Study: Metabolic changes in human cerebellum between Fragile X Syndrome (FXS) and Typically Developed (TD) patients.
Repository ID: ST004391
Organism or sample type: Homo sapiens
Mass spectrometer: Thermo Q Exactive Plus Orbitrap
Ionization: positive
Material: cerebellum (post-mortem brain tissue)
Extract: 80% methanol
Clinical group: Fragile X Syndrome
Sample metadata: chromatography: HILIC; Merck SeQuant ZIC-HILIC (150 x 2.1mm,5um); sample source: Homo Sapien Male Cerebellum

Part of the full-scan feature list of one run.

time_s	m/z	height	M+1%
375	200.165	1.9e4	-
375	150.091	1.9e4	-
376	126.103	2.3e4	-
376	224.881	2.1e4	-
376	142.142	1.9e4	-
376	316.175	1.7e4	-
376	81.070	1.6e4	-
378	197.114	1.2e5	-
378	227.114	7.7e4	-
378	154.913	3.3e4	-
378	369.428	2.0e4	-
378	173.156	2.0e4	-
379	186.196	1.9e5	-
379	117.139	1.5e5	-
379	182.104	1.3e5	-
379	156.150	1.1e5	-
379	148.097	9.8e4	-
379	212.212	7.8e4	-
379	153.054	6.2e4	-
379	365.207	5.5e4	-
379	418.380	4.3e4	-
379	143.118	3.9e4	-
379	128.071	3.5e4	-
379	160.181	3.4e4	-
379	155.047	3.1e4	-
379	336.311	3.0e4	-
379	120.102	3.0e4	-
379	156.158	2.7e4	-
379	124.041	2.6e4	-
379	515.413	2.3e4	-
379	211.169	2.3e4	-
379	256.175	2.2e4	-
379	168.102	2.0e4	-
379	328.295	1.9e4	-
381	190.013	1.7e5	-
381	246.145	1.2e5	-
381	115.954	7.0e4	-
381	189.073	4.7e4	-
381	247.092	4.0e4	-
381	267.059	3.7e4	-
